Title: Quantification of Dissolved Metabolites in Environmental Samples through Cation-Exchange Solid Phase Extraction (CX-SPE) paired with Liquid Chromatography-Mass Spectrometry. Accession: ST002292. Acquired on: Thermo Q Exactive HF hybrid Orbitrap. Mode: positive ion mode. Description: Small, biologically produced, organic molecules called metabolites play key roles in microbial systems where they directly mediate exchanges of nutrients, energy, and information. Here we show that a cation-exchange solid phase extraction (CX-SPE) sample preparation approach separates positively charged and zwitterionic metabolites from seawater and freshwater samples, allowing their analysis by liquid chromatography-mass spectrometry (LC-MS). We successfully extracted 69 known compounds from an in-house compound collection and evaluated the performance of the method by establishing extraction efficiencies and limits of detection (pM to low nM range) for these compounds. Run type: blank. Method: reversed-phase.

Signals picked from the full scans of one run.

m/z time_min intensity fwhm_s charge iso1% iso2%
348.217 5.59 6.9e4 4 - - -
102.533 5.60 3.1e5 24 - - -
177.091 5.60 2.8e5 3 1 12 -
240.196 5.60 1.6e5 5 1 21 -
209.108 5.60 1.5e5 60 - - -
220.097 5.60 1.3e5 4 - - -
207.065 5.60 6.0e4 4 - - -
296.141 5.61 6.6e4 3 - - -
308.128 5.62 1.1e5 7 1 23 -
339.158 5.62 6.8e4 3 - - -
170.063 5.63 1.0e5 3 - - -
183.989 5.63 6.7e4 7 - - -
293.196 5.64 8.7e4 5 - - -
222.522 5.64 6.2e4 10 - - -
234.113 5.65 5.8e4 3 - - -
164.107 5.65 8.6e4 7 - - -
205.565 5.65 7.8e4 3 - - -
211.079 5.65 5.9e4 6 - - -
202.123 5.66 7.8e4 5 - - -
249.095 5.66 2.6e5 3 - - -
315.178 5.66 8.2e4 6 - - -
138.091 5.67 6.4e4 8 - - -
230.154 5.68 1.1e5 4 - - -
166.086 5.68 7.6e4 6 - - -
105.034 5.69 9.0e4 4 - - -
160.076 5.69 8.9e4 5 - - -
162.091 5.69 3.7e5 3 1 11 -
188.564 5.70 4.4e5 5 - - -
176.554 5.70 2.4e5 54 - - -
190.123 5.70 6.4e4 5 - - -
468.091 5.71 8.7e4 3 - - -
219.102 5.71 7.3e4 4 - - -
205.144 5.71 6.6e4 3 - - -
183.989 5.72 7.0e4 2 - - -
427.064 5.72 6.0e4 3 - - -
255.102 5.72 1.5e5 3 1 19 -
189.091 5.73 9.3e4 4 - - -
453.344 5.73 8.2e4 3 - - -
253.050 5.73 1.5e5 3 - - -
173.165 5.73 1.0e5 4 - - -
203.070 5.74 9.3e4 3 - - -
264.102 5.76 9.5e4 4 - - -
183.989 5.76 6.8e4 3 - - -
322.186 5.76 5.9e4 3 - - -
312.160 5.77 1.7e5 3 1 29 -
346.175 5.77 9.8e4 3 - - -
188.128 5.78 4.1e5 3 1 10 -
166.123 5.78 4.4e5 8 1 13 -
151.112 5.78 1.2e5 6 - - -
222.523 5.78 6.0e4 6 - - -
207.065 5.80 2.2e5 3 - - -
109.065 5.80 1.2e5 5 - - -
213.112 5.80 8.3e4 3 - - -
183.988 5.80 6.0e4 2 - - -
139.112 5.81 1.0e5 11 - - -
232.170 5.81 7.0e4 4 - - -
310.014 5.82 8.7e4 3 - - -
308.016 5.83 7.3e4 3 - - -
171.138 5.83 5.9e4 4 - - -
191.070 5.84 1.3e5 3 - - -
218.157 5.84 1.2e5 78 - - -
261.113 5.84 1.0e5 3 - - -
255.065 5.84 1.2e5 3 - - -
356.186 5.84 6.0e4 12 - - -
183.989 5.85 6.7e4 3 - - -
421.093 5.86 9.4e4 3 1 30 -
183.989 5.88 6.6e4 2 - - -
176.107 5.88 5.9e4 4 - - -
196.170 5.89 2.7e5 11 1 13 -
356.132 5.90 1.1e5 3 - - -
183.989 5.90 6.2e4 4 - - -
174.091 5.91 3.0e5 4 1 11 -
288.217 5.91 1.3e5 3 - - -
380.265 5.91 7.8e4 2 - - -
345.227 5.91 6.1e4 5 - - -
180.138 5.92 2.6e5 6 1 14 -
190.123 5.92 1.2e5 4 - - -
178.123 5.95 1.1e5 18 - - -
221.081 5.95 1.2e5 4 - - -
171.138 5.96 6.2e4 3 - - -
220.097 5.96 1.8e5 3 - - -
170.552 5.96 6.2e4 3 - - -
191.066 5.96 6.1e4 3 - - -
177.091 5.97 4.4e5 5 1 12 -
162.091 5.97 2.1e5 4 - - -
284.128 5.97 9.7e4 39 1 33 -
159.081 5.97 7.2e4 5 - - -
169.563 5.97 6.1e4 5 - - -
205.086 5.98 1.1e5 6 - - -
212.165 5.98 8.8e4 4 - - -
191.070 5.99 1.5e5 5 - - -
356.132 6.00 6.8e4 3 - - -
151.076 6.00 3.8e5 3 1 11 -
164.107 6.00 1.1e5 3 - - -
183.989 6.00 6.6e4 6 - - -
475.326 6.01 2.1e5 3 1 25 -
498.402 6.01 1.8e5 3 1 26 -
227.176 6.01 1.7e5 2 2 25 -
470.371 6.01 1.2e5 2 1 29 -
111.021 6.01 4.1e5 38 - - -
141.030 6.01 2.2e5 3 - - -
172.170 6.01 7.9e4 4 - - -
193.086 6.01 5.8e4 6 - - -
124.027 6.01 5.8e4 3 - - -
305.147 6.02 2.8e5 4 1 17 -
286.180 6.04 1.3e5 3 - - -
225.095 6.04 7.7e4 4 - - -
175.076 6.06 3.1e5 6 - - -
188.071 6.06 6.0e4 3 - - -
217.089 6.07 1.4e5 6 - - -
153.128 6.09 5.8e4 12 - - -
187.133 6.10 7.3e4 3 - - -
123.117 6.10 6.2e4 4 - - -
264.196 6.10 6.1e4 20 - - -
286.180 6.11 1.9e5 3 1 18 -
221.075 6.11 1.2e5 3 - - -
183.989 6.11 6.7e4 4 - - -
320.186 6.11 5.9e4 4 - - -
220.097 6.11 1.0e5 4 - - -
222.523 6.11 6.1e4 8 - - -
366.076 6.11 5.8e4 3 - - -
188.564 6.12 4.0e5 2 - - -
216.139 6.12 7.4e4 4 - - -
316.227 6.12 6.4e4 3 - - -
447.348 6.12 7.7e4 2 - - -
201.150 6.12 6.6e4 69 - - -
287.071 6.13 2.6e5 3 1 16 -
308.222 6.13 8.3e4 4 - - -
328.097 6.13 7.8e4 2 - - -
185.066 6.13 6.4e4 3 - - -
149.060 6.13 4.0e5 3 1 8 -
174.092 6.13 1.4e5 5 - - -
333.076 6.13 1.2e5 3 - - -
121.029 6.13 1.2e5 4 - - -
198.185 6.13 6.0e4 20 - - -
164.552 6.14 2.0e5 3 - - -
209.060 6.14 1.3e5 3 - - -
292.049 6.14 6.9e4 3 - - -
195.084 6.16 3.2e5 4 1 11 -
213.037 6.16 2.1e5 3 1 14 -
191.107 6.16 1.9e5 5 - - -
111.021 6.17 4.1e5 22 - - -
422.142 6.18 3.8e5 3 1 28 -
398.275 6.18 7.7e4 7 - - -
106.029 6.19 7.5e4 27 - - -
163.039 6.19 1.4e5 3 - - -
236.165 6.20 3.1e5 4 1 16 -
184.043 6.21 1.5e5 5 - - -
213.091 6.22 3.2e5 4 - - -
221.081 6.23 7.0e4 3 - - -
225.094 6.23 2.4e5 8 1 14 -
231.102 6.25 5.8e4 4 - - -
183.989 6.26 6.5e4 5 - - -
128.036 6.26 5.9e4 84 - - -
166.123 6.27 1.2e5 5 - - -
212.128 6.27 8.6e4 3 - - -
174.185 6.27 2.1e5 4 - - -
166.086 6.27 9.8e4 8 - - -
181.090 6.27 8.1e4 39 - - -
202.123 6.28 1.3e5 4 - - -
187.076 6.29 6.6e4 4 - - -
162.068 6.30 2.7e5 3 2 21 -
356.132 6.30 2.2e5 3 1 23 -
139.112 6.30 1.6e5 3 - - -
282.102 6.30 1.3e5 3 - - -
121.101 6.30 7.9e4 3 - - -
221.060 6.30 6.0e4 3 - - -
261.113 6.30 6.0e4 5 - - -
203.128 6.30 3.0e5 3 1 10 -
182.581 6.30 2.0e5 3 - - -
185.117 6.30 1.6e5 3 - - -
323.128 6.30 1.6e5 3 - - -
235.076 6.30 1.3e5 3 - - -
219.102 6.30 1.1e5 5 - - -
361.197 6.30 6.8e4 2 - - -
210.197 6.30 6.0e4 4 - - -
266.082 6.31 6.8e4 3 - - -
219.571 6.31 7.7e4 3 - - -
209.154 6.31 6.7e4 4 - - -
272.128 6.31 6.6e4 9 - - -
149.096 6.32 3.4e5 5 1 10 -
260.165 6.32 1.6e5 3 - - -
217.089 6.32 1.4e5 18 - - -
259.097 6.32 1.3e5 3 - - -
167.107 6.34 2.4e5 5 1 12 -
189.091 6.34 4.0e5 3 1 12 -
216.196 6.34 1.3e5 3 - - -
207.102 6.34 8.0e4 4 - - -
423.089 6.34 6.8e4 5 - - -
183.989 6.34 6.6e4 8 - - -
422.097 6.35 1.6e5 5 - - -
151.112 6.35 7.7e4 6 - - -
233.201 6.35 1.5e5 27 - - -
155.994 6.35 1.4e5 236 - - -
225.055 6.36 1.8e5 3 1 18 -
243.065 6.36 1.7e5 3 1 17 -
161.096 6.36 8.3e4 8 - - -
198.149 6.36 3.8e5 3 1 18 -
175.076 6.36 3.3e5 4 1 10 -
216.160 6.36 2.1e5 3 1 16 -
